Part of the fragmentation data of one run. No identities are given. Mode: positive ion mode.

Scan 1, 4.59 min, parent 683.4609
- (59.063,4)
- (454.129,4)
- (510.191,9)
- (511.192,14)
- (566.253,6)
- (567.255,11)
- (622.315,16)
- (623.313,100)
- (683.461,65)

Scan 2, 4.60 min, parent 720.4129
- (55.058,1)
- (83.087,2)
- (100.114,20)
- (509.186,1)
- (565.250,1)
- (621.312,22)
- (718.117,2)
- (720.415,100)

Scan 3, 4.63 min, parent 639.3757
- (223.053,5)
- (272.210,6)
- (279.116,6)
- (280.119,5)
- (335.178,7)
- (336.182,9)
- (453.123,7)
- (454.127,10)
- (509.185,17)
- (510.188,26)
- (565.248,9)
- (566.250,35)
- (621.311,6)
- (622.312,100)

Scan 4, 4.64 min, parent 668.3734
- (510.190,4)
- (511.192,5)
- (567.254,6)
- (622.313,11)
- (623.317,82)
- (627.320,13)
- (668.374,100)

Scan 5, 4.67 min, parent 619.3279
- (184.071,6)
- (335.170,4)
- (431.139,100)
- (509.185,24)
- (559.346,20)
- (565.242,95)
- (602.426,31)
- (602.499,5)

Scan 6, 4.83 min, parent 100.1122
- (53.043,4)
- (55.058,100)
- (83.088,72)
- (100.114,64)

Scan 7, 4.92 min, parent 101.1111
- (53.045,1)
- (54.008,1)
- (54.050,1)
- (54.897,1)
- (55.058,13)
- (56.060,26)
- (56.085,1)
- (59.063,32)
- (60.047,5)
- (83.088,2)
- (84.090,20)
- (101.110,100)

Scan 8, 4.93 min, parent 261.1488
- (98.976,100)
- (99.979,16)
- (140.001,34)
- (140.961,17)
- (141.004,20)
- (158.997,15)
- (159.034,49)
- (160.003,12)
- (160.035,13)
- (200.056,11)
- (201.016,8)
- (201.022,11)
- (201.065,10)
- (219.117,17)

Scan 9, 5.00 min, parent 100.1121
- (53.042,4)
- (55.058,100)
- (83.088,72)
- (100.115,64)

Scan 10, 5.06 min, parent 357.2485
- (59.063,2)
- (81.073,2)
- (86.096,2)
- (100.114,4)
- (118.924,2)
- (162.946,31)
- (184.074,5)
- (222.023,18)
- (236.246,9)
- (239.141,3)
- (294.224,4)
- (340.319,3)
- (348.246,27)
- (357.249,100)

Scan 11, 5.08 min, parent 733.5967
- (184.074,29)
- (675.545,100)
- (733.599,17)

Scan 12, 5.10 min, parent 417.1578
- (88.115,5)
- (147.115,6)
- (162.943,5)
- (229.004,5)
- (236.236,5)
- (271.208,8)
- (279.115,7)
- (335.131,4)
- (348.243,31)
- (357.249,100)
- (357.751,6)
- (358.235,8)
- (361.093,7)
- (417.156,79)

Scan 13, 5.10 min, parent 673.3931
- (184.070,100)
- (574.383,31)
- (574.407,47)
- (673.387,23)

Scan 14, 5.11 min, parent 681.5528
- (468.473,2)
- (474.462,1)
- (498.487,13)
- (509.187,1)
- (565.245,2)
- (621.309,8)
- (622.481,31)
- (681.552,100)

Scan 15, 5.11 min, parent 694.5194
- (236.237,1)
- (280.261,1)
- (346.015,1)
- (407.259,1)
- (448.783,2)
- (474.463,8)
- (492.477,7)
- (579.531,19)
- (610.387,1)
- (654.401,1)
- (654.432,1)
- (664.977,7)
- (692.289,1)
- (694.517,100)

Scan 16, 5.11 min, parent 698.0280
- (514.458,70)
- (515.459,21)
- (638.451,100)
- (639.453,40)
- (698.024,20)

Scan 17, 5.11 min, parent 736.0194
- (184.071,24)
- (514.462,23)
- (638.448,32)
- (639.445,11)
- (675.525,15)
- (675.549,19)
- (676.242,10)
- (676.477,15)
- (677.548,79)
- (697.521,79)
- (698.519,19)
- (698.544,15)
- (706.013,43)
- (736.023,100)

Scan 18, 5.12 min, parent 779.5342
- (184.073,4)
- (514.456,9)
- (638.452,21)
- (697.526,68)
- (748.502,3)
- (779.529,100)

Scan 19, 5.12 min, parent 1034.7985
- (514.460,4)
- (638.450,15)
- (697.524,100)
- (1034.788,57)

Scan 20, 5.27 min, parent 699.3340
- (119.080,12)
- (119.089,33)
- (184.076,82)
- (639.174,28)
- (639.458,47)
- (640.437,19)
- (640.460,65)
- (654.422,100)
- (654.444,84)
- (675.565,77)
- (682.393,97)
- (697.527,39)
- (697.549,49)

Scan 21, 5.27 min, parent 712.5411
- (184.073,32)
- (500.483,4)
- (518.504,3)
- (540.481,15)
- (664.467,29)
- (701.559,100)

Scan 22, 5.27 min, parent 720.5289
- (621.348,100)
- (720.531,22)

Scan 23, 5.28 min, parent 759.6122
- (184.074,26)
- (701.560,100)
- (759.608,21)

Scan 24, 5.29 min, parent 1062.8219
- (184.074,12)
- (664.459,4)
- (664.485,14)
- (672.452,4)
- (701.560,99)
- (712.573,3)
- (723.548,100)
- (724.539,19)
- (725.529,5)
- (1062.812,65)

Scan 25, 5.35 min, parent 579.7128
- (88.114,44)
- (100.113,6)
- (433.356,8)
- (434.372,10)
- (462.406,33)
- (491.597,6)
- (508.454,6)
- (526.471,33)
- (544.461,5)
- (544.481,25)
- (561.503,8)
- (562.479,13)
- (562.504,7)
- (579.718,100)

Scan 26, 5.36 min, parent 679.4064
- (59.064,32)
- (184.074,100)
- (185.077,28)
- (186.077,14)
- (619.183,5)
- (621.343,16)

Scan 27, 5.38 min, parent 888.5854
- (59.064,2)
- (184.074,2)
- (628.531,3)
- (723.544,2)
- (724.541,3)
- (726.508,2)
- (727.510,1)
- (828.501,2)
- (829.480,2)
- (830.553,15)
- (857.496,2)
- (870.552,4)
- (871.602,1)
- (888.583,100)

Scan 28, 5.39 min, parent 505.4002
- (59.063,74)
- (470.366,3)
- (470.386,3)
- (505.401,100)

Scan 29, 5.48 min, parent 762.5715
- (184.073,20)
- (621.498,4)
- (689.575,4)
- (704.523,100)

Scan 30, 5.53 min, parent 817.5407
- (184.074,13)
- (219.177,6)
- (730.537,100)
- (759.568,10)
- (817.536,85)

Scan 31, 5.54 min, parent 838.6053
- (184.073,12)
- (753.522,8)
- (780.558,100)
- (838.609,30)

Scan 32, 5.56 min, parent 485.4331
- (59.063,10)
- (59.068,5)
- (59.072,1)
- (88.120,5)
- (100.110,3)
- (485.435,100)

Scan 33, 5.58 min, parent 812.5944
- (184.072,14)
- (754.539,100)
- (812.590,51)

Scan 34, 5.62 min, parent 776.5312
- (184.074,2)
- (593.455,10)
- (617.173,1)
- (689.554,1)
- (717.446,12)
- (718.531,1)
- (776.521,100)

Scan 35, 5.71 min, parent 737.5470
- (184.074,2)
- (554.491,12)
- (638.345,2)
- (678.484,21)
- (737.556,100)

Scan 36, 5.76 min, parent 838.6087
- (184.073,11)
- (780.554,100)
- (838.608,21)

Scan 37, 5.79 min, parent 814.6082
- (184.074,13)
- (756.555,100)
- (814.605,29)

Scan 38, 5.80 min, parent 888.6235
- (184.073,9)
- (341.305,6)
- (342.308,5)
- (627.539,15)
- (628.539,100)
- (830.569,87)
- (888.624,16)

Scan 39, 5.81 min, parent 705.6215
- (125.000,5)
- (184.073,100)
- (185.076,55)
- (186.078,28)
- (687.569,10)
- (703.330,4)

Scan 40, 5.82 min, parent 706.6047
- (184.073,100)
- (185.077,47)
- (186.078,41)
- (187.081,6)
- (688.577,6)

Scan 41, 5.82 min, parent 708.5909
- (184.074,12)
- (185.076,7)
- (186.077,10)
- (186.100,1)
- (187.079,3)
- (188.071,1)
- (188.086,1)
- (359.274,3)
- (649.509,8)
- (690.580,1)
- (706.362,1)
- (706.578,1)
- (708.590,100)

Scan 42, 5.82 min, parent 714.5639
- (184.073,41)
- (502.506,3)
- (542.493,24)
- (573.488,30)
- (666.482,41)
- (703.575,100)
- (704.579,6)

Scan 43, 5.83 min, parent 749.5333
- (184.074,3)
- (444.223,7)
- (500.318,4)
- (502.336,4)
- (520.494,7)
- (542.486,16)
- (573.491,5)
- (577.505,6)
- (608.471,1)
- (666.482,2)
- (709.849,2)
- (722.539,1)
- (723.065,10)
- (749.540,100)

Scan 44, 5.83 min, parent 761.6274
- (184.074,24)
- (703.576,100)
- (761.622,21)

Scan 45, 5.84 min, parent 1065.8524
- (184.073,12)
- (666.485,12)
- (703.571,100)
- (704.584,4)
- (725.558,60)
- (1065.849,51)

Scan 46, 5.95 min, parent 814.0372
- (184.073,7)
- (341.304,5)
- (342.307,3)
- (502.330,10)
- (503.339,5)
- (627.531,7)
- (628.538,67)
- (629.543,5)
- (673.924,6)
- (756.557,26)
- (763.456,4)
- (799.560,5)
- (804.569,3)
- (814.044,100)

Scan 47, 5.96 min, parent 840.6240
- (184.074,12)
- (782.569,100)
- (840.620,23)

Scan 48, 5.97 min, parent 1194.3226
- (645.483,1)
- (745.467,1)
- (745.489,2)
- (751.576,5)
- (752.579,2)
- (769.460,1)
- (778.534,12)
- (779.540,2)
- (802.535,3)
- (804.551,18)
- (805.556,2)
- (828.553,12)
- (829.554,3)
- (1194.314,100)

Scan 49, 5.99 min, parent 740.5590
- (184.074,14)
- (599.505,49)
- (681.499,3)
- (729.592,2)
- (740.552,100)

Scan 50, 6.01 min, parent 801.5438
- (184.071,8)
- (219.174,39)
- (682.445,1)
- (742.489,2)
- (784.528,6)
- (801.549,100)

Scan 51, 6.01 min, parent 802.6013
- (184.073,20)
- (219.176,14)
- (220.176,6)
- (619.474,21)
- (743.465,26)
- (744.554,100)

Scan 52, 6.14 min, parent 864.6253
- (184.074,10)
- (806.571,100)
- (864.623,21)

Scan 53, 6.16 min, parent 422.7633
- (163.016,3)
- (295.195,3)
- (367.196,100)
- (419.257,5)
- (422.763,39)

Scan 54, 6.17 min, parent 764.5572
- (184.074,9)
- (579.535,80)
- (623.504,100)

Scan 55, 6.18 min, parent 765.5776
- (184.072,5)
- (579.535,6)
- (580.539,60)
- (623.502,8)
- (624.507,100)

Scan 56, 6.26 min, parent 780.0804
- (146.982,3)
- (184.073,48)
- (185.075,5)
- (575.502,7)
- (597.485,31)
- (721.477,44)
- (758.569,66)
- (759.573,100)
- (760.575,50)

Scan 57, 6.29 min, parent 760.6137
- (125.000,6)
- (184.073,100)
- (185.076,56)
- (186.078,30)
- (758.149,9)

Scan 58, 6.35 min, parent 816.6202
- (184.073,17)
- (675.536,3)
- (758.569,100)
- (781.562,4)

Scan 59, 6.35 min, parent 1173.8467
- (758.573,41)
- (759.570,20)
- (780.554,59)
- (781.552,32)
- (782.572,14)
- (784.587,37)
- (785.584,11)
- (804.550,9)
- (806.570,34)
- (807.567,13)
- (808.594,12)
- (809.590,12)
- (830.567,12)
- (1173.844,100)

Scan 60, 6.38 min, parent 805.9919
- (184.073,92)
- (185.077,6)
- (622.480,7)
- (623.502,29)
- (746.483,8)
- (747.492,31)
- (747.565,23)
- (759.584,6)
- (760.586,6)
- (780.517,6)
- (781.565,6)
- (784.582,61)
- (785.588,100)
- (786.592,25)

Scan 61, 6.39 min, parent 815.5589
- (184.072,9)
- (504.344,5)
- (526.324,3)
- (575.509,6)
- (579.531,3)
- (630.544,11)
- (674.437,2)
- (716.518,2)
- (716.546,2)
- (732.545,2)
- (756.494,3)
- (757.544,2)
- (808.568,2)
- (815.561,100)

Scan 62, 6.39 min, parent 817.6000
- (184.073,18)
- (632.567,3)
- (676.537,4)
- (758.569,9)
- (759.573,100)
- (782.563,4)
- (808.585,11)
- (809.586,10)
- (817.597,59)

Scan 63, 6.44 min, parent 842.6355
- (184.073,12)
- (784.585,100)
- (842.637,20)

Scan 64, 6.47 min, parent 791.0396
- (124.999,6)
- (184.073,100)
- (478.330,10)
- (502.331,5)
- (503.344,5)
- (529.346,5)
- (601.516,4)
- (605.552,68)
- (606.552,12)
- (649.516,11)
- (732.607,6)
- (772.574,4)
- (784.578,6)
- (785.586,5)

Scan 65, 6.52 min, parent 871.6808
- (184.074,11)
- (772.583,11)
- (784.585,100)
- (789.562,4)
- (871.680,8)

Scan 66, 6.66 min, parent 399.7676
- (86.099,3)
- (295.193,15)
- (321.212,100)
- (399.772,23)

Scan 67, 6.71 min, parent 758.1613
- (184.073,100)

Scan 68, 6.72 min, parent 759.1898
- (184.073,100)
- (185.077,10)

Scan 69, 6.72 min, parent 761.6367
- (86.098,4)
- (125.000,10)
- (184.072,100)
- (184.961,5)
- (185.075,39)
- (497.343,4)
- (759.157,17)

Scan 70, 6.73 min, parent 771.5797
- (184.073,100)
- (185.077,15)
- (599.501,6)
- (723.494,9)
- (760.585,65)
- (761.589,4)

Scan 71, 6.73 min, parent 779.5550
- (184.074,1)
- (478.266,1)
- (478.330,7)
- (504.344,10)
- (577.520,3)
- (596.537,2)
- (638.427,1)
- (651.437,5)
- (666.288,2)
- (720.527,2)
- (739.452,1)
- (760.552,1)
- (760.579,1)
- (779.559,100)

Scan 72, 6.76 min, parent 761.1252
- (125.000,5)
- (184.073,100)
- (185.076,4)

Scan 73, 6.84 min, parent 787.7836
- (86.098,4)
- (125.000,9)
- (184.072,100)
- (184.961,5)
- (185.075,37)
- (525.372,4)
- (785.089,17)

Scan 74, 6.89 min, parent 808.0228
- (184.073,47)
- (185.076,6)
- (625.515,9)
- (749.505,12)
- (786.600,74)
- (787.603,100)
- (788.607,46)

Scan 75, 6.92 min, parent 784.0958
- (184.073,100)
- (185.076,8)
- (782.557,5)

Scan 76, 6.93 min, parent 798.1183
- (184.073,47)
- (185.076,4)
- (603.537,3)
- (625.514,11)
- (626.519,8)
- (749.506,14)
- (750.511,13)
- (786.599,97)
- (787.603,100)

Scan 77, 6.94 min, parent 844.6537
- (184.074,11)
- (786.601,100)
- (844.651,23)

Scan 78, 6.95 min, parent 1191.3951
- (184.073,12)
- (625.526,5)
- (749.512,7)
- (750.513,5)
- (775.615,3)
- (786.601,97)
- (787.603,59)
- (788.604,19)
- (808.583,84)
- (809.585,79)
- (810.587,35)
- (812.609,3)
- (836.626,3)
- (1191.388,100)

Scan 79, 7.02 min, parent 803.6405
- (184.073,21)
- (743.576,3)
- (744.587,6)
- (745.594,75)
- (774.604,3)
- (786.608,3)
- (796.581,5)
- (797.590,3)
- (798.597,2)
- (803.649,100)

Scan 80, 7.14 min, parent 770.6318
- (184.073,41)
- (629.550,100)

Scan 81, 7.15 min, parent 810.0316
- (184.073,100)
- (604.528,7)
- (626.533,18)
- (651.535,7)
- (748.567,8)
- (750.494,10)
- (750.536,9)
- (750.564,18)
- (782.641,12)
- (783.625,6)
- (784.601,8)
- (785.646,23)
- (786.587,6)
- (807.633,29)

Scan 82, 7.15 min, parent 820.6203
- (184.073,16)
- (762.600,16)
- (817.998,1)
- (820.621,100)

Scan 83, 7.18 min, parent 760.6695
- (125.000,6)
- (184.073,100)
- (185.076,40)
- (742.631,14)
- (758.209,7)

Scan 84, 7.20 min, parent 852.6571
- (184.073,19)
- (361.275,4)
- (362.278,4)
- (392.294,3)
- (612.545,3)
- (752.559,6)
- (753.563,32)
- (765.604,5)
- (792.512,9)
- (794.607,100)

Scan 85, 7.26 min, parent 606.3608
- (215.144,16)
- (216.146,13)
- (223.052,37)
- (224.056,23)
- (271.206,32)
- (272.210,42)
- (279.115,100)
- (280.118,85)
- (297.125,16)
- (298.129,14)
- (335.178,59)
- (336.181,88)
- (494.191,20)
- (550.256,34)

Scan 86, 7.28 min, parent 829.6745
- (184.072,23)
- (385.275,7)
- (386.279,9)
- (444.322,5)
- (445.325,6)
- (688.560,2)
- (688.580,6)
- (728.556,7)
- (730.565,6)
- (770.495,4)
- (770.613,4)
- (771.612,41)
- (811.667,3)
- (829.668,100)

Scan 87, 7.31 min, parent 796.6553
- (184.073,100)
- (655.566,65)
- (794.073,4)

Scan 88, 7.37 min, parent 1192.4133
- (184.072,6)
- (784.589,4)
- (785.653,17)
- (786.598,4)
- (786.657,10)
- (788.617,21)
- (789.622,7)
- (807.637,16)
- (808.584,4)
- (808.635,11)
- (810.598,27)
- (811.607,15)
- (812.615,4)
- (1192.409,100)

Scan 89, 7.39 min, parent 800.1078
- (125.000,3)
- (184.073,100)
- (185.077,3)
- (605.549,5)
- (627.523,8)
- (628.539,6)
- (751.531,11)
- (752.523,10)
- (788.617,99)
- (789.620,87)
- (790.622,4)
- (800.106,56)

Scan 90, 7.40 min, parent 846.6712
- (184.073,11)
- (788.616,100)
- (846.663,30)

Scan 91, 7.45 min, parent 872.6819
- (184.073,13)
- (814.631,100)

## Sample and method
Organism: Homo sapiens
Study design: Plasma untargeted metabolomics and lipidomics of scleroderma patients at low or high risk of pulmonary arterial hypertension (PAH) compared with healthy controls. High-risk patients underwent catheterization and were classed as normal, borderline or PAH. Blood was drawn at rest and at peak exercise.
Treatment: rest
Clinical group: scleroderma with PAH
Method: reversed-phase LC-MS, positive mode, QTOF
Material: plasma
Dataset: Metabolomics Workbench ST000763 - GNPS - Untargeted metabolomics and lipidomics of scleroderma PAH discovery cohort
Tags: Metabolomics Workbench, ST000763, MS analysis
